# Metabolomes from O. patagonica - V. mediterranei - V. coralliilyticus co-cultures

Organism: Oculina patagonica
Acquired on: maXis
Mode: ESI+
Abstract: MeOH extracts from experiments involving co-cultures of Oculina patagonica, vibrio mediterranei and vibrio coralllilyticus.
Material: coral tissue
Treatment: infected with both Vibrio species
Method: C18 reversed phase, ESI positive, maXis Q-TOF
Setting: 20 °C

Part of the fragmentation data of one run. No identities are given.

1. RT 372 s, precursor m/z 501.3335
501.338, 9
464.352, 4
446.262, 5
445.268, 100
204.042, 5
146.980, 6
104.106, 26

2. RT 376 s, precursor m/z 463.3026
461.303, 14
446.301, 18
445.286, 41
390.283, 14
390.257, 14
383.187, 12
311.310, 24
310.313, 15
292.299, 100
281.965, 17
215.056, 14
168.076, 21
150.070, 23
114.088, 13

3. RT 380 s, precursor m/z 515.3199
515.318, 100
432.766, 4
423.232, 4
421.204, 7
329.176, 4
317.161, 4
294.098, 4
279.136, 4
216.075, 4
198.975, 4
193.143, 4
156.035, 4
155.014, 4
104.106, 11

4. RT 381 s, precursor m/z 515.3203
515.316, 100
474.980, 13
439.217, 11
430.304, 13
423.218, 11
298.141, 11
293.150, 14
267.088, 11
225.053, 13
198.975, 29
197.086, 12
130.058, 13
119.086, 17
104.109, 29

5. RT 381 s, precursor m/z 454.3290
434.306, 14
419.151, 18
393.216, 17
326.310, 14
313.303, 27
299.312, 15
298.308, 34
281.298, 19
280.298, 100
212.090, 17
199.060, 18
182.012, 15
141.053, 19
97.067, 18

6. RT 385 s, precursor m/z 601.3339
499.221, 17
498.203, 18
497.190, 19
457.204, 15
399.196, 14
371.154, 14
342.304, 23
341.303, 100
335.072, 18
261.125, 15
221.157, 15
184.070, 14
155.007, 58
140.067, 15

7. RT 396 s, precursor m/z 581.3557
479.042, 12
399.078, 13
370.217, 12
365.353, 12
350.177, 13
343.194, 13
315.116, 13
268.305, 20
259.958, 12
185.071, 15
184.073, 12
159.076, 100
143.051, 13
142.050, 95

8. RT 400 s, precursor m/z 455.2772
455.275, 100
432.199, 7
341.186, 8
311.078, 10
299.064, 9
295.202, 7
290.203, 7
249.227, 12
227.101, 7
213.043, 8
179.147, 7
173.075, 12
169.138, 7
169.097, 10

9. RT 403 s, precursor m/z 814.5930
467.332, 23
466.332, 100
449.323, 5
448.320, 26
392.297, 11
350.282, 13
349.275, 85
313.330, 11
312.327, 31
295.319, 14
294.317, 54
179.144, 5
155.013, 6
142.029, 6

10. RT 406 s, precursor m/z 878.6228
534.383, 5
533.379, 26
532.374, 100
531.360, 5
530.357, 11
475.305, 4
474.304, 21
473.298, 60
471.282, 8
104.108, 17

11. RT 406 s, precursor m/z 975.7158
631.425, 7
630.415, 5
571.336, 7
533.376, 6
532.373, 6
512.396, 7
511.395, 33
510.393, 100
509.388, 8
508.380, 24
184.072, 5
104.107, 22

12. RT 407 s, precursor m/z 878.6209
598.821, 4
533.375, 27
532.371, 100
530.348, 6
474.299, 24
473.361, 4
473.299, 70
471.304, 6
315.156, 5
184.074, 8
104.105, 11

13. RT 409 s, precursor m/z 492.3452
490.404, 16
369.282, 15
359.196, 15
338.338, 41
321.331, 37
320.337, 100
292.142, 15
276.105, 20
261.189, 17
236.241, 16
168.086, 58
155.063, 15
150.067, 26
125.129, 18

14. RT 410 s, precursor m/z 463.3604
448.324, 9
392.290, 13
386.210, 7
312.327, 20
294.315, 100
294.268, 12
184.071, 7
159.028, 7
155.012, 11
151.133, 8
149.099, 6
98.985, 6
97.030, 6
95.083, 15

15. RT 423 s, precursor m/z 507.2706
507.271, 100
504.864, 2
366.157, 2
359.181, 2
341.112, 2
297.040, 2
232.051, 2
185.134, 2
184.075, 14
184.046, 2
125.105, 2
125.001, 3
117.091, 3
104.107, 13

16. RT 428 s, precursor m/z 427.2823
427.280, 100
423.220, 9
391.296, 9
363.269, 12
362.283, 10
351.300, 15
317.060, 11
311.277, 11
251.187, 9
249.241, 9
237.168, 11
223.050, 10
215.186, 11
209.130, 11

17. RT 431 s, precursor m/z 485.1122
485.107, 100
483.356, 11
482.354, 5
301.060, 12
300.064, 9
299.079, 7
284.040, 7
282.047, 10
227.043, 9
225.064, 8
223.066, 6
207.031, 8
184.074, 14
104.106, 9

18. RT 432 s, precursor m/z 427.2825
427.287, 100
425.331, 5
369.211, 10
361.664, 5
269.222, 6
269.184, 6
240.174, 4
233.160, 4
191.108, 8
186.968, 5
183.117, 8
177.094, 4
176.145, 5
176.116, 5

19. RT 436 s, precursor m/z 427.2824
427.280, 100
411.353, 7
281.125, 4
213.167, 5
199.144, 5
187.148, 15
185.176, 5
185.131, 6
179.191, 4
175.107, 5
160.118, 4
159.113, 9
131.095, 4
119.085, 4

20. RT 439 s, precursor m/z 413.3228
413.322, 100
317.242, 8
295.193, 12
263.125, 9
237.128, 7
225.168, 8
221.117, 6
216.080, 7
209.138, 11
208.018, 7
170.107, 6
161.099, 6
137.061, 16
112.998, 11

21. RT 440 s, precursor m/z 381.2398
381.240, 100
349.248, 11
261.101, 13
257.191, 10
253.200, 10
197.113, 10
191.188, 9
182.956, 8
177.124, 9
155.005, 20
142.098, 15
133.100, 8
131.085, 26
98.984, 48

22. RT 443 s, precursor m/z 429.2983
429.301, 100
224.098, 7
219.209, 9
215.144, 8
202.114, 7
196.108, 8
190.017, 9
186.134, 7
171.116, 7
163.070, 7
145.039, 7
135.080, 11
131.087, 8
122.072, 6

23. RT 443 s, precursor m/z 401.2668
355.225, 16
316.197, 18
315.193, 100
269.197, 5
245.151, 5
234.117, 7
233.115, 45
205.120, 4
192.111, 6
125.057, 4
105.075, 8

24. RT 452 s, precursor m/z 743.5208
403.284, 5
385.260, 5
384.261, 23
383.257, 100
383.214, 7
184.075, 12

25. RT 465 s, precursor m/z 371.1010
355.068, 16
303.025, 14
300.066, 9
299.061, 46
287.009, 11
286.011, 27
285.009, 100
283.027, 16
282.053, 12
281.052, 27
269.984, 11
268.993, 19
267.999, 17
267.001, 77

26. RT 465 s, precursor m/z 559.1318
559.131, 100
358.070, 4
357.067, 8
301.063, 7
300.061, 4
299.065, 7
287.011, 6
286.008, 4
285.013, 4
283.047, 3
227.046, 3
226.046, 4
225.044, 6
223.062, 5

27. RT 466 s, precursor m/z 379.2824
379.281, 61
352.343, 10
277.181, 25
268.199, 11
253.195, 7
251.182, 12
249.144, 100
237.167, 8
222.156, 9
209.133, 8
182.109, 10
109.066, 13
107.088, 11
98.984, 9

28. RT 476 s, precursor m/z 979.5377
979.535, 100
818.448, 3
817.487, 5
706.355, 7
705.347, 6
679.306, 4
678.305, 4
677.323, 10
543.328, 4
454.195, 3
405.142, 3
161.096, 3
158.103, 3
147.064, 3

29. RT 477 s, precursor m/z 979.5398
979.535, 100
965.077, 14
861.495, 15
706.357, 14
705.340, 26
636.345, 15
635.422, 15
635.334, 49
591.347, 12
496.394, 19
375.189, 15
353.215, 13
291.194, 14
189.128, 14

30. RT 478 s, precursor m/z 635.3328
635.339, 100
633.440, 24
633.385, 22
576.303, 22
575.310, 55
557.312, 30
543.272, 19
517.404, 20
512.269, 20
375.004, 18
299.218, 19
262.114, 20
173.132, 19
155.093, 20

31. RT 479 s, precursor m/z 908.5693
908.573, 100
829.552, 6
726.513, 5
725.523, 5
696.525, 5
557.830, 6
496.388, 7
487.313, 5
481.258, 4
401.227, 4
354.967, 6
255.123, 5
184.076, 10
152.110, 5

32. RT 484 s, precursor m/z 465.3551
465.356, 100
462.422, 4
448.306, 5
445.394, 5
367.057, 5
364.196, 5
295.320, 7
294.312, 6
193.048, 5
184.079, 5
171.119, 4
169.085, 6
167.068, 4
155.017, 4

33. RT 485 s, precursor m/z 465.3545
465.357, 100
463.133, 3
391.168, 3
368.816, 5
321.272, 3
313.345, 3
294.323, 12
226.046, 3
223.064, 3
210.152, 3
201.136, 3
168.077, 4
159.114, 4
116.060, 3

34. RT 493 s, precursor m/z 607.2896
607.289, 100
580.308, 4
579.270, 4
548.277, 12
547.261, 35
547.210, 4
505.221, 3
503.197, 4
461.238, 3
460.227, 4
447.217, 3
433.230, 4
133.062, 3
118.084, 3

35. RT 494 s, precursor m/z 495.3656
495.369, 100
493.552, 5
493.302, 4
409.114, 3
408.243, 5
403.830, 4
397.271, 6
392.328, 3
333.278, 4
267.127, 3
259.139, 3
211.120, 3
197.077, 3
135.113, 6

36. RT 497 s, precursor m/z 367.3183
367.322, 100
365.328, 6
324.362, 10
321.106, 13
317.097, 12
227.138, 9
184.123, 10
183.012, 14
158.107, 14
123.118, 13
122.100, 14
109.094, 9
99.078, 13
95.078, 18

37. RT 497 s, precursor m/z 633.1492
633.150, 94
505.466, 11
495.492, 24
494.495, 100
487.467, 11
476.483, 12
373.104, 9
357.063, 12
356.074, 13
355.068, 18
299.064, 11
262.254, 15
225.068, 10
105.070, 9

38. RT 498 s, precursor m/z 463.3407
463.336, 100
461.300, 4
448.342, 4
392.283, 7
384.325, 5
311.146, 5
294.341, 4
294.314, 3
227.145, 4
222.107, 5
220.207, 4
211.203, 5
165.051, 4
155.071, 5

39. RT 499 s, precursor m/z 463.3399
463.335, 100
461.306, 10
427.403, 9
379.336, 14
351.168, 9
299.058, 9
294.317, 16
265.194, 10
235.063, 10
225.037, 22
212.157, 9
197.081, 11
175.111, 10
137.049, 13

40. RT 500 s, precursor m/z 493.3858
493.385, 100
491.341, 6
490.321, 5
454.337, 14
453.339, 50
436.314, 5
435.351, 5
412.248, 5
367.262, 4
306.238, 5
273.221, 4
204.145, 5
159.088, 7
131.085, 6

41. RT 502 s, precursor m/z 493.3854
493.386, 100
479.161, 9
439.849, 7
437.328, 10
344.976, 9
295.818, 8
265.194, 9
225.159, 10
217.158, 10
199.134, 9
180.046, 11
161.143, 9
154.995, 9
149.130, 12

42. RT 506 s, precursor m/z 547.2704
547.275, 100
545.372, 12
520.278, 12
516.256, 16
489.229, 11
487.256, 14
459.154, 10
290.247, 15
256.184, 11
201.205, 12
199.163, 12
184.887, 12
140.064, 18
124.078, 11

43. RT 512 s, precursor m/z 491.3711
491.368, 100
489.349, 8
447.212, 7
427.323, 5
399.338, 7
394.288, 6
370.766, 6
301.215, 9
293.791, 6
231.031, 9
204.975, 5
193.159, 7
171.113, 7
155.084, 7

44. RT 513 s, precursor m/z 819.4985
819.501, 100
763.503, 15
647.421, 17
634.581, 16
547.272, 18
517.278, 18
441.151, 17
331.117, 16
321.151, 15
287.194, 18
244.953, 14
184.073, 83
174.136, 18
121.099, 18

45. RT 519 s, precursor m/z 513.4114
513.415, 100
511.390, 13
419.221, 7
348.834, 6
341.299, 5
257.971, 8
213.167, 10
198.066, 5
196.925, 4
167.081, 7
157.106, 8
137.136, 9
133.100, 8
104.109, 5

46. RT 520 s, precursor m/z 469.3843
469.389, 100
364.191, 6
358.282, 9
300.821, 8
294.315, 10
269.142, 6
219.137, 6
199.103, 7
167.079, 5
151.149, 6
117.054, 5
107.070, 7
98.986, 8
97.068, 8

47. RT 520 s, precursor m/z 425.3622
425.362, 100
386.251, 12
385.303, 13
309.141, 11
285.217, 15
216.150, 11
201.164, 13
187.136, 11
183.112, 12
173.098, 16
170.151, 13
155.084, 15
123.128, 21
107.084, 12

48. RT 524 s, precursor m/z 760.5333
760.532, 100
758.509, 5
758.019, 7
757.496, 6
519.396, 5
346.266, 6
341.204, 5
315.195, 5
310.081, 6
238.104, 5
200.115, 5
184.070, 12
165.146, 5
137.065, 6

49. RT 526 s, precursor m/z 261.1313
261.131, 100
245.160, 11
216.124, 10
193.084, 4
184.101, 11
176.126, 8

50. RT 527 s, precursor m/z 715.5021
715.504, 100
713.521, 40
712.507, 28
559.319, 14
543.381, 17
532.361, 13
403.249, 14
373.206, 20
344.182, 15
321.338, 13
201.132, 18
188.116, 17
178.178, 15
123.131, 23

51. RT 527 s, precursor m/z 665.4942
665.492, 94
622.025, 21
559.481, 25
558.480, 100
541.475, 44
540.458, 69
535.338, 16
511.484, 15
367.311, 20
344.979, 15
219.173, 15
184.092, 15
148.013, 63
147.994, 15

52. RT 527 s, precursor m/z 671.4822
671.478, 100
669.497, 29
669.455, 17
601.426, 12
447.351, 11
311.279, 11
309.192, 11
293.146, 13
285.006, 10
251.097, 14
177.123, 11
173.132, 21
171.108, 22
167.080, 15

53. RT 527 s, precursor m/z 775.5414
773.536, 100
772.501, 86
771.527, 60
715.489, 34
714.481, 50
505.328, 52
503.325, 31
447.291, 50
429.291, 39
389.252, 34
309.228, 30
252.067, 31
184.077, 65
175.142, 37

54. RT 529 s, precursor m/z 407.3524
405.344, 15
391.353, 14
345.338, 9
241.193, 11
236.217, 15
200.152, 10
199.147, 13
197.156, 10
197.132, 11
197.090, 12
183.103, 10
151.068, 11
147.083, 13
141.055, 100

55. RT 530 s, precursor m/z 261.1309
261.131, 100
231.902, 8
210.081, 14
207.085, 8

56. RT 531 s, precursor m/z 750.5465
750.553, 100
747.519, 25
525.520, 17
510.191, 29
448.348, 18
340.295, 24
340.236, 19
329.202, 17
321.246, 17
189.167, 20
184.071, 20
168.081, 25
163.152, 18
133.103, 18

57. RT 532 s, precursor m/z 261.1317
261.133, 100
186.053, 12
184.109, 6
177.115, 7
175.087, 4
164.117, 4
160.100, 7
124.088, 11

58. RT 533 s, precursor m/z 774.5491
774.550, 100
612.488, 2
521.266, 1
495.317, 1
494.315, 1
468.327, 1
387.262, 1
361.282, 1
346.265, 1
202.038, 1
186.076, 1
185.083, 2
184.074, 2
103.082, 1

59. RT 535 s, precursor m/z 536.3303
515.227, 17
438.278, 14
408.812, 20
366.166, 51
365.166, 66
363.783, 14
310.114, 19
309.105, 49
284.281, 17
282.282, 19
281.307, 16
253.041, 100
213.157, 14
189.167, 27

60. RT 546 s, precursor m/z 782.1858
782.184, 100
360.038, 5
359.034, 5
358.073, 6
357.069, 16
356.070, 11
355.066, 13
343.019, 8
341.016, 4
299.060, 5
286.007, 6
285.009, 6
223.065, 8
184.075, 23

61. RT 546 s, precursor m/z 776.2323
429.089, 19
371.103, 22
360.029, 15
359.029, 28
357.070, 18
356.069, 25
355.071, 100
341.020, 23
300.065, 12
299.064, 38
285.007, 22
281.053, 29
267.000, 16
223.064, 36

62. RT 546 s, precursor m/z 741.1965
429.095, 19
415.039, 50
359.033, 79
355.072, 22
341.021, 52
300.067, 37
299.064, 100
281.050, 51
239.092, 34
225.043, 30
221.087, 20
167.055, 33
149.045, 27
147.068, 21

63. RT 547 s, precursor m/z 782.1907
782.195, 100
447.114, 10
431.087, 10
398.174, 9
373.108, 11
361.018, 9
357.067, 14
355.072, 15
305.145, 9
301.065, 14
287.007, 11
225.071, 8
196.073, 8
184.075, 31

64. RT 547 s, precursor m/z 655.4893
655.493, 100
312.256, 18
294.245, 10
280.267, 12
266.249, 10
249.220, 9
227.103, 10
219.204, 10
189.054, 11
179.183, 9
145.061, 28
131.088, 10
127.023, 10
126.021, 11

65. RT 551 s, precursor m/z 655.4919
655.492, 100
653.485, 4
479.355, 3
477.347, 11
320.029, 4
308.258, 3
281.289, 4
275.173, 3
233.155, 3
229.155, 3
185.101, 4
173.133, 4
159.114, 4
106.046, 4

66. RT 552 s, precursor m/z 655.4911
655.488, 100
653.485, 11
480.392, 5
477.367, 7
362.260, 5
343.202, 6
210.194, 5
207.116, 5
183.137, 5
149.131, 5
149.061, 5
121.105, 5
107.091, 5
105.080, 5

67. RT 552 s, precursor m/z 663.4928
663.485, 100
577.454, 14
576.457, 32
559.481, 14
558.486, 33
540.467, 31
521.507, 21
520.502, 16
502.494, 26
421.261, 29
315.201, 13
278.277, 50
239.052, 14
148.012, 15

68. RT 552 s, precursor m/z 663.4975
663.493, 100
576.461, 46
558.480, 32
540.471, 49
521.516, 20
520.507, 32
503.497, 23
502.498, 27
403.260, 26
278.285, 36
266.265, 24
266.232, 22
189.158, 26
148.009, 34

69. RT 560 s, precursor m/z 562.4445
562.441, 100
560.522, 6
559.521, 11
559.416, 10
525.009, 6
348.254, 14
321.224, 6
320.216, 14
310.309, 9
260.234, 7
243.208, 6
158.093, 6
117.065, 6
96.080, 6

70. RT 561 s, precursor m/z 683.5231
683.523, 100
681.596, 9
681.551, 12
681.479, 28
680.581, 15
664.509, 10
424.334, 9
299.060, 17
294.358, 10
281.053, 11
219.145, 10
203.144, 10
137.130, 9
121.101, 11

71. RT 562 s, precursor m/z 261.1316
261.128, 100
226.901, 8
206.120, 6
204.021, 5
160.083, 13

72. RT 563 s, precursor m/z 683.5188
683.516, 100
681.593, 6
681.486, 10
680.572, 9
680.523, 7
569.457, 5
505.365, 7
386.236, 5
355.082, 6
331.260, 5
303.109, 5
285.020, 4
178.962, 5
105.079, 4

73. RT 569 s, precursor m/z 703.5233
703.517, 100
701.534, 17
685.497, 14
617.499, 8
616.495, 9
570.466, 10
535.513, 11
435.284, 13
417.259, 8
367.232, 11
267.001, 8
147.112, 10
133.102, 9
125.148, 9

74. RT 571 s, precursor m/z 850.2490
430.089, 11
429.099, 14
371.104, 36
360.029, 11
359.027, 30
357.069, 26
356.071, 35
355.072, 100
341.025, 11
299.067, 27
285.009, 15
281.053, 23
267.003, 10
223.067, 15

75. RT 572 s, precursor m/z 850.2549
430.089, 14
371.099, 29
359.026, 26
357.069, 16
356.068, 34
355.069, 100
341.016, 17
300.060, 9
299.062, 12
285.010, 24
281.048, 10
225.046, 10
223.066, 17
167.050, 8

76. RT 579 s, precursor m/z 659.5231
657.526, 40
657.496, 48
590.482, 100
529.397, 41
397.337, 33
390.216, 36
377.268, 64
349.245, 35
348.282, 37
321.280, 40
262.165, 33
169.083, 40
116.091, 40
109.108, 44

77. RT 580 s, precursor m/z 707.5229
707.523, 100
661.258, 18
629.427, 17
493.237, 20
450.097, 15
400.238, 22
391.273, 22
369.250, 26
350.269, 17
301.069, 15
201.167, 19
176.070, 17
157.101, 31
131.082, 16

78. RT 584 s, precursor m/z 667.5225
667.521, 100
665.514, 58
665.456, 10
664.450, 13
651.535, 9
624.384, 10
622.027, 15
558.486, 12
487.365, 9
395.294, 10
308.263, 12
224.237, 11
173.026, 10
145.085, 13

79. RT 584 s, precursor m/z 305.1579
305.153, 100
287.998, 12
261.893, 10
246.229, 8
240.875, 16
230.893, 13
217.900, 11
215.888, 11
210.880, 16
147.081, 15
123.087, 16

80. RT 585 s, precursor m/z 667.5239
667.530, 100
665.540, 22
623.459, 9
622.079, 11
622.034, 19
541.474, 17
540.479, 12
494.502, 9
409.038, 10
395.302, 9
348.363, 11
326.262, 9
287.044, 11
161.134, 9

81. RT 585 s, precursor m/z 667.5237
667.530, 100
665.515, 45
646.474, 17
622.033, 28
558.509, 25
540.498, 35
384.290, 18
383.279, 18
312.108, 21
309.159, 18
283.278, 19
221.123, 18
147.998, 19
135.079, 17

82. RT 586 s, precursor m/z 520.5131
518.376, 6
517.327, 11
490.500, 6
298.258, 8
279.285, 27
278.283, 100
277.154, 6
262.252, 10
257.262, 6
257.014, 7
242.254, 8
220.213, 7
198.221, 7
115.963, 8

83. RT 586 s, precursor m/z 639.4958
639.495, 100
636.504, 13
536.015, 14
532.150, 17
500.481, 17
373.244, 15
359.219, 16
317.217, 15
292.258, 13
262.254, 16
190.906, 15
150.066, 13
128.071, 23
111.117, 22

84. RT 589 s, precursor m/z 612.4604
612.460, 55
566.402, 26
371.224, 32
370.349, 18
370.228, 100
344.265, 16
327.270, 24
326.284, 16
326.257, 30
268.259, 17
251.230, 18
244.035, 17
161.060, 17
158.076, 15

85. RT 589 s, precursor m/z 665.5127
665.514, 100
663.549, 12
663.485, 10
662.465, 9
655.965, 9
558.484, 9
540.467, 10
279.306, 13
241.108, 11
211.102, 13
183.120, 9
153.006, 9
148.008, 25
108.080, 11

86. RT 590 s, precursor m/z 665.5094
665.513, 100
663.476, 33
662.380, 15
622.024, 17
597.461, 14
558.496, 17
440.206, 12
383.268, 14
313.324, 13
282.121, 15
269.224, 12
177.086, 16
148.010, 19
133.102, 16

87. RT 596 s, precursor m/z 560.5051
560.508, 100
516.014, 11
489.263, 13
439.298, 10
403.243, 10
392.210, 11
337.241, 13
308.330, 11
276.202, 10
273.064, 10
257.943, 11
204.113, 10
134.996, 12
121.057, 10

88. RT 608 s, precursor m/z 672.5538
670.580, 24
669.913, 18
669.533, 28
669.460, 16
612.547, 14
537.502, 37
536.495, 40
298.272, 30
280.263, 55
276.954, 16
263.259, 25
262.251, 100
246.240, 14
97.102, 15

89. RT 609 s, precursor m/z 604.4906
604.488, 100
585.525, 20
475.422, 19
397.132, 17
348.251, 56
341.324, 16
295.077, 15
272.224, 16
271.837, 14
271.038, 14
261.136, 15
187.111, 13
145.098, 17
117.953, 16

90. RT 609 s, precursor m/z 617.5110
615.557, 24
558.011, 71
540.009, 100
477.987, 35
469.012, 26
458.985, 34
440.729, 23
420.094, 31
415.981, 42
392.933, 31
379.212, 41
322.023, 22
283.161, 29
259.109, 24

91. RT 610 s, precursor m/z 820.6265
820.627, 100
818.593, 13
653.513, 16
582.057, 12
575.528, 10
557.288, 12
555.241, 9
511.166, 10
486.770, 15
380.972, 10
288.991, 10
276.274, 11
264.053, 11
177.130, 11
